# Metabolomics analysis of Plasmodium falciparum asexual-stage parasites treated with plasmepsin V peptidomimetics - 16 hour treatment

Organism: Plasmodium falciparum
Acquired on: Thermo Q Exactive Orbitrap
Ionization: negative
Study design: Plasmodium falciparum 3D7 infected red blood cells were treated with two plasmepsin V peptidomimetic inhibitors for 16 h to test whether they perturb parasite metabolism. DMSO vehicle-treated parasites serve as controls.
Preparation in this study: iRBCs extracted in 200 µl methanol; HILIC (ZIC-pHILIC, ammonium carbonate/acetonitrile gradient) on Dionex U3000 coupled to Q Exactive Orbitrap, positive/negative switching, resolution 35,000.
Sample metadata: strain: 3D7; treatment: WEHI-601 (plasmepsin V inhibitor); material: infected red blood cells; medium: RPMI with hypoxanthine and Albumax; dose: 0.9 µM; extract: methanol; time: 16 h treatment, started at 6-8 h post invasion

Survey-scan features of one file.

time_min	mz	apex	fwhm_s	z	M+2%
4.70	101.989	2.0e5	6	-	-
4.71	122.957	1.3e5	5	-	-
4.71	164.964	1.3e5	7	-	-
4.71	666.282	1.2e5	13	-	-
4.71	274.926	1.1e5	7	-	-
4.71	652.789	9.7e4	10	-	-
4.71	769.772	8.7e4	5	-	-
4.71	124.002	7.5e4	7	-	-
4.73	714.509	1.9e5	13	1	-
4.73	695.511	1.3e5	9	-	-
4.73	328.879	7.9e4	25	-	-
4.74	190.054	1.5e5	7	-	-
4.74	228.901	1.2e5	6	-	-
4.74	745.558	9.3e4	7	-	-
4.74	325.904	9.2e4	10	-	-
4.74	100.997	9.1e4	6	-	-
4.76	188.925	2.5e5	68	-	-
4.76	228.913	1.6e5	63	-	-
4.76	122.977	1.5e5	17	-	-
4.76	473.859	1.2e5	7	-	-
4.76	485.854	1.2e5	13	-	-
4.76	142.982	1.1e5	13	-	-
4.76	752.556	9.1e4	13	-	-
4.77	228.894	1.1e5	7	-	-
4.77	524.868	1.0e5	11	-	-
4.77	950.688	7.6e4	9	-	-
4.79	143.035	1.1e5	13	-	-
4.79	379.889	1.1e5	21	-	-
4.81	188.953	2.3e5	115	-	-
4.81	267.114	2.2e5	37	-	-
4.81	359.125	1.3e5	10	-	-
4.81	91.638	6.8e4	13	-	-
4.82	368.384	3.1e5	171	-	-
4.82	169.098	2.4e5	35	-	-
4.82	507.835	2.2e5	110	-	-
4.82	102.990	1.5e5	16	-	-
4.84	101.989	2.2e5	44	-	-
4.84	441.864	2.1e5	88	-	-
4.84	145.979	1.7e5	101	-	-
4.84	377.136	9.1e4	14	-	-
4.84	96.970	8.1e4	5	-	-
4.85	164.035	3.5e5	54	-	-
4.85	124.972	2.1e5	76	-	-
4.85	303.909	1.7e5	20	-	-
4.85	146.980	1.2e5	39	-	-
4.87	168.962	1.2e5	11	-	-
4.87	269.928	9.9e4	18	-	-
4.87	716.791	8.0e4	17	-	-
4.87	377.983	7.6e4	28	-	-
4.88	295.405	1.9e5	21	-	-
4.88	614.802	1.1e5	8	-	-
4.90	185.971	2.6e5	105	-	-
4.90	294.938	1.3e5	39	-	-
4.92	208.954	2.4e5	104	-	-
4.92	508.837	1.1e5	22	-	-
4.92	250.036	8.3e4	10	-	-
4.93	188.922	2.6e5	108	-	-
4.93	228.908	2.1e5	98	-	-
4.93	188.911	1.6e5	12	-	-
4.93	206.047	1.1e5	9	-	-
4.93	705.798	9.6e4	10	-	-
4.93	652.788	9.4e4	8	-	-
4.95	122.958	1.5e5	18	-	-
4.95	294.869	1.3e5	24	-	-
4.95	613.299	7.0e4	10	-	-
4.96	402.872	3.2e5	99	-	-
4.96	91.638	6.7e4	10	-	-
4.98	125.900	1.1e5	19	-	-
4.99	442.864	1.8e5	25	-	-
4.99	303.909	1.5e5	9	-	-
5.01	167.961	2.0e5	89	-	-
5.01	123.902	1.8e5	32	-	-
5.01	228.951	1.4e5	7	-	-
5.01	156.943	1.3e5	8	-	-
5.01	686.279	8.8e4	10	-	-
5.01	441.891	6.2e4	23	-	-
5.03	123.971	2.5e5	75	-	-
5.03	674.799	1.0e5	20	-	-
5.03	633.298	7.6e4	6	-	-
5.04	117.929	7.2e4	6	-	-
5.06	188.911	1.8e5	17	-	-
5.06	163.964	1.2e5	15	-	-
5.06	122.952	1.0e5	14	-	-
5.07	188.968	2.7e5	6	-	-
5.07	228.970	2.1e5	5	-	-
5.07	228.888	1.8e5	15	-	-
5.07	122.983	1.7e5	4	-	-
5.07	188.916	1.4e5	27	-	-
5.07	100.995	1.4e5	6	-	-
5.07	100.973	1.1e5	5	-	-
5.09	100.998	8.4e4	6	-	-
5.10	119.050	1.0e5	5	-	-
5.10	452.332	7.2e4	12	-	-
5.14	141.982	1.1e5	8	-	-
5.14	838.060	1.0e5	10	-	-
5.14	860.048	9.9e4	14	-	-
5.14	886.729	7.7e4	13	-	-
5.15	931.695	1.3e5	6	-	-
5.15	864.726	8.1e4	6	-	-
5.15	633.297	6.6e4	8	-	-
5.17	780.759	1.1e5	8	-	-
5.17	354.052	9.6e4	10	-	-
5.17	506.793	5.5e4	129	-	-
5.18	368.884	2.0e5	17	-	-
5.18	188.962	1.7e5	32	-	-
5.18	652.789	9.4e4	10	-	-
5.18	294.948	8.4e4	15	-	-
5.20	188.967	1.9e5	8	-	-
5.20	228.901	1.1e5	12	-	-
5.20	716.789	1.0e5	5	-	-
5.20	116.934	9.9e4	8	-	-
5.20	91.639	8.3e4	20	-	-
5.22	314.918	1.5e5	92	-	-
5.22	122.958	1.3e5	31	-	-
5.22	730.784	9.0e4	9	-	-
5.22	357.908	8.8e4	11	-	-
5.22	694.808	7.9e4	9	-	-
5.23	789.406	1.2e5	6	-	-
5.23	273.925	1.2e5	12	-	-
5.23	560.316	1.1e5	10	2	-
5.25	732.093	1.2e5	6	-	-
5.25	100.002	8.3e4	9	-	-
5.25	548.827	7.6e4	13	-	-
5.26	590.815	3.1e5	174	-	-
5.26	188.957	2.6e5	133	-	-
5.26	206.970	9.2e4	9	-	-
5.28	186.972	1.7e5	118	-	-
5.28	122.978	1.6e5	11	-	-
5.28	836.544	8.3e4	13	-	-
5.28	1116.638	7.4e4	12	-	-
5.29	431.868	2.5e5	54	-	-
5.31	661.450	9.4e4	5	-	-
5.31	747.791	8.2e4	15	-	-
5.31	800.773	7.4e4	10	-	-
5.33	537.832	1.4e5	10	-	-
5.33	822.753	7.6e4	12	-	-
5.34	188.967	2.2e5	19	-	-
5.34	228.969	1.8e5	9	-	-
5.36	122.951	1.1e5	11	-	-
5.36	119.050	6.8e4	8	-	-
5.37	473.859	1.6e5	6	-	-
5.37	116.934	1.2e5	9	-	-
5.37	666.782	7.5e4	22	-	-
5.39	983.672	2.0e5	9	-	-
5.39	707.771	1.2e5	27	-	-
5.39	663.806	1.0e5	24	-	-
5.39	130.087	7.8e4	4	-	-
5.39	866.721	7.4e4	10	-	-
5.41	172.040	2.6e5	94	-	-
5.41	648.118	8.1e4	8	-	-
5.42	325.904	9.4e4	9	-	-
5.44	100.973	8.8e4	19	-	-
5.44	700.530	7.7e4	21	-	-
5.44	184.939	6.4e4	8	-	-
5.44	228.976	6.3e4	11	-	-
5.45	845.644	5.9e4	14	-	-
5.47	100.993	8.0e4	10	-	-
5.47	738.112	7.1e4	9	-	-
5.49	683.441	2.0e5	11	-	-
5.50	401.370	3.3e5	150	-	-
5.50	845.229	9.0e4	10	-	-
5.50	795.562	8.8e4	14	-	-
5.50	722.516	7.6e4	9	-	-
5.50	979.344	7.5e4	10	-	-
5.50	269.928	7.0e4	26	-	-
5.50	673.483	6.7e4	19	-	-
5.52	825.730	2.3e5	169	-	-
5.52	800.507	9.7e4	12	-	-
5.52	764.572	8.9e4	16	-	-
5.52	100.978	8.1e4	6	-	-
5.52	377.983	6.5e4	13	-	-
5.53	772.247	8.8e4	15	-	-
5.53	116.934	6.8e4	7	-	-
5.53	752.556	6.7e4	23	-	-
5.55	312.011	8.5e4	7	-	-
5.56	646.615	1.1e5	7	-	-
5.56	630.833	9.0e4	4	-	-
5.56	580.815	6.9e4	10	-	-
5.58	601.806	1.6e5	18	-	-
5.58	813.737	9.1e4	23	-	-
5.58	547.826	7.7e4	5	-	-
5.58	1049.988	5.6e4	17	-	-
5.60	621.816	1.5e5	21	-	-
5.60	548.826	6.9e4	17	-	-
5.61	122.983	1.3e5	17	-	-
5.63	838.060	1.2e5	8	-	-
5.63	508.837	1.0e5	15	-	-
5.63	354.052	1.0e5	6	-	-
5.64	751.550	1.6e5	27	-	-
5.64	778.578	1.3e5	22	-	-
5.64	116.934	1.2e5	20	-	-
5.64	836.545	1.2e5	5	-	-
5.64	777.568	6.3e4	30	-	-
5.64	700.529	5.6e4	19	-	-
5.66	348.888	2.2e5	149	-	-
5.66	122.958	1.3e5	11	-	-
5.66	228.889	9.8e4	13	-	-
5.66	163.964	9.4e4	11	-	-
5.66	206.930	7.6e4	8	-	-
5.66	184.951	6.6e4	6	-	-
5.68	652.818	8.9e4	8	-	-
5.68	728.560	8.3e4	6	-	-
5.68	958.659	6.7e4	12	-	-
5.69	513.329	7.1e4	24	-	-
5.71	873.384	9.8e4	9	-	-
5.71	1003.668	9.6e4	6	-	-
5.72	228.969	1.3e5	24	-	-
5.72	739.262	1.2e5	10	-	-
5.72	613.300	1.2e5	6	-	-
5.72	663.807	1.2e5	17	-	-
5.74	526.839	2.0e5	9	-	-
5.74	732.093	1.5e5	6	-	-
5.74	648.118	1.0e5	7	-	-
5.74	91.639	9.1e4	24	-	-
5.76	789.406	1.3e5	18	-	-
5.77	122.033	1.3e5	15	-	-
5.77	895.369	1.1e5	11	-	-
5.77	745.559	1.0e5	5	-	-
5.77	504.859	8.3e4	7	-	-
5.79	702.792	6.8e4	9	-	-
5.80	613.801	2.5e5	172	-	-
5.80	122.958	1.3e5	19	-	-
5.82	100.979	9.6e4	13	-	-
5.83	950.692	1.6e5	7	-	-
5.83	473.859	1.6e5	24	-	-
5.83	845.228	9.4e4	9	-	-
5.83	769.773	8.6e4	11	-	-
5.85	966.013	1.1e5	10	-	-
5.85	730.783	7.8e4	4	-	-
5.85	1001.336	7.8e4	15	-	-
5.85	861.672	6.9e4	11	-	-
5.87	838.558	8.4e4	6	-	-
5.87	795.561	7.5e4	7	-	-
5.87	666.781	7.0e4	18	-	-
5.88	895.369	1.0e5	36	-	-
5.88	515.850	9.7e4	6	-	-
5.90	242.947	3.2e5	33	-	-
5.90	154.994	1.4e5	23	-	-
5.90	864.730	1.0e5	9	-	-
5.90	834.527	1.0e5	14	-	-
5.90	325.904	8.3e4	8	-	-
5.90	740.523	6.7e4	9	-	-
5.92	188.911	1.4e5	9	-	-
5.92	122.951	9.1e4	12	-	-
5.92	91.639	8.8e4	46	-	-
5.92	282.940	8.4e4	11	-	-
5.92	294.938	7.3e4	8	-	-
5.92	825.228	6.4e4	10	-	-
5.93	568.833	2.3e5	120	-	-
5.93	694.808	1.3e5	17	-	-
5.93	764.520	8.0e4	8	-	-
5.95	811.534	1.3e5	48	-	-
5.95	686.280	1.3e5	7	-	-
5.95	746.755	8.6e4	10	-	-
5.95	163.994	7.2e4	7	-	-
5.96	643.798	1.4e5	20	-	-
5.96	485.853	1.1e5	8	-	-
5.96	832.511	9.0e4	11	-	-
5.98	526.833	2.5e5	103	-	-
5.98	652.789	9.8e4	31	-	-
5.98	895.656	9.4e4	9	-	-
5.98	122.000	8.9e4	8	-	-
5.98	381.204	8.0e4	7	-	-
5.99	198.984	1.5e5	34	-	-
5.99	719.265	1.3e5	6	-	-
5.99	136.983	1.0e5	16	-	-
5.99	100.997	7.8e4	17	-	-
5.99	835.532	7.2e4	6	-	-
6.01	144.045	1.3e5	19	-	-
6.01	812.542	1.0e5	25	-	-
6.03	122.958	1.2e5	12	-	-
6.03	294.869	1.1e5	31	-	-
6.03	100.979	1.0e5	4	-	-
6.03	747.791	9.2e4	8	-	-
6.04	188.967	1.6e5	21	-	-
6.04	822.584	1.1e5	12	-	-
6.04	228.969	1.1e5	19	-	-
6.04	959.672	6.5e4	12	-	-
6.06	802.742	2.7e5	78	-	-
6.06	116.934	1.3e5	9	-	-
6.06	716.790	9.7e4	24	-	-
6.06	944.024	9.0e4	9	-	-
6.06	1085.310	8.0e4	12	-	-
6.06	972.688	6.9e4	20	-	-
6.07	844.727	2.7e5	121	-	-
6.07	736.799	9.1e4	10	-	-
6.07	772.247	8.0e4	6	-	-
6.07	695.468	5.7e4	15	-	-
6.09	683.441	2.2e5	84	-	-
6.09	122.978	9.7e4	7	-	-
6.09	683.775	7.3e4	5	-	-
6.09	580.814	6.5e4	18	-	-
6.11	451.329	9.7e4	11	-	-
6.11	206.047	9.1e4	7	-	-
6.11	420.877	8.7e4	7	-	-
6.12	85.027	1.2e5	24	-	-
6.12	1001.334	9.2e4	10	-	-
6.12	100.979	9.2e4	8	-	-
6.12	979.636	6.7e4	9	-	-
6.14	876.691	1.9e5	121	-	-
6.14	188.907	1.1e5	16	-	-
6.14	740.524	8.4e4	13	-	-
6.14	739.264	8.3e4	10	2	-
6.14	871.658	7.8e4	7	-	-
6.14	898.210	7.4e4	21	-	-
6.14	1089.640	7.2e4	12	-	-
6.16	188.973	1.1e5	11	-	-
6.16	580.314	1.0e5	7	-	-
6.16	188.962	9.9e4	21	-	-
6.16	811.760	9.5e4	4	-	-
6.16	825.062	8.0e4	9	-	-
6.16	290.029	6.8e4	9	-	-
6.16	786.532	6.8e4	24	-	-
6.17	767.416	1.4e5	11	-	-
6.17	228.889	8.1e4	11	-	-
6.17	641.825	7.9e4	21	-	-
6.17	835.532	6.4e4	9	-	-
6.19	791.743	3.3e5	94	-	-
6.19	760.755	1.5e5	11	-	-
6.19	833.744	1.2e5	7	-	-
6.20	269.928	6.6e4	27	-	-
6.20	848.671	5.7e4	11	-	-
6.22	228.913	7.9e4	10	-	-
6.22	800.773	6.5e4	5	-	-
6.22	221.154	6.0e4	10	-	-
6.24	158.991	2.1e5	94	-	-
6.24	788.546	1.2e5	14	1	-
6.24	122.958	1.0e5	26	-	-
6.24	825.228	8.2e4	14	-	-
6.24	100.979	7.7e4	7	-	-
6.24	928.718	6.7e4	12	-	-
6.25	504.859	8.3e4	4	-	-
6.25	648.119	7.8e4	11	-	-
6.25	420.877	7.4e4	6	-	-
6.27	877.707	2.8e5	62	-	-
6.27	707.772	1.4e5	10	-	-
6.27	705.798	1.1e5	12	-	-
6.27	866.720	9.6e4	28	-	-
6.27	297.153	7.1e4	9	-	-
6.28	732.094	1.7e5	11	-	-
6.28	780.761	1.3e5	11	-	-
6.28	792.246	1.1e5	15	-	-
6.28	957.656	9.7e4	28	-	-
6.28	727.780	7.9e4	11	-	-
6.30	758.779	9.7e4	10	-	-
6.32	674.798	1.6e5	15	-	-
6.32	666.281	1.1e5	15	-	-
6.32	838.060	1.0e5	10	-	-
6.32	855.727	9.3e4	18	-	-
6.32	932.696	6.3e4	21	-	-
6.33	122.977	1.1e5	13	-	-
6.33	730.788	7.2e4	18	-	-
6.33	845.644	6.6e4	18	-	-
6.33	702.793	6.4e4	17	-	-
6.35	694.808	1.0e5	14	-	-
6.35	800.771	6.6e4	4	-	-
6.35	895.653	6.0e4	9	-	-
6.36	661.452	6.4e4	6	-	-
6.36	377.983	6.4e4	6	-	-
6.38	860.050	1.2e5	11	-	-
6.38	844.575	6.3e4	10	-	-
6.40	601.806	1.8e5	71	-	-
6.40	959.670	9.1e4	8	-	-
6.40	848.668	7.2e4	12	-	-
6.40	228.975	7.0e4	14	-	-
6.41	886.728	1.2e5	31	-	-
6.41	873.381	1.2e5	8	-	-
6.41	325.904	1.1e5	6	-	-
6.41	652.790	9.3e4	13	-	-
6.41	420.876	9.1e4	6	-	-
6.41	290.029	5.9e4	13	-	-
6.43	754.084	2.3e5	18	-	-
6.43	621.816	1.9e5	71	-	-
6.43	193.123	6.7e4	20	-	-
6.43	334.918	6.7e4	10	-	-
6.44	610.826	1.2e5	21	-	-
6.44	652.816	1.0e5	5	-	-
6.46	966.013	9.2e4	11	-	-
6.48	560.317	1.0e5	20	-	-
6.48	972.683	6.7e4	18	-	-
6.49	537.832	2.1e5	6	-	-
6.49	188.968	1.6e5	8	-	-
6.49	719.264	1.3e5	15	-	-
6.49	228.969	1.1e5	6	-	-
6.49	751.551	1.1e5	13	-	-
6.49	813.737	9.3e4	10	-	-
6.49	1003.670	8.9e4	51	-	-
6.49	100.997	8.8e4	6	-	-
6.49	122.983	8.5e4	8	-	-
6.49	294.938	6.8e4	23	-	-
6.49	931.192	5.9e4	8	-	-
6.51	188.907	1.3e5	9	-	-
6.51	122.950	7.6e4	11	-	-
6.51	100.973	7.5e4	7	-	-
6.53	855.728	1.4e5	7	-	-
6.53	228.908	1.2e5	45	-	-
6.53	792.247	7.5e4	11	-	-
6.53	100.979	6.9e4	19	-	-
6.53	560.817	6.8e4	15	-	-
6.53	842.766	6.0e4	7	-	-
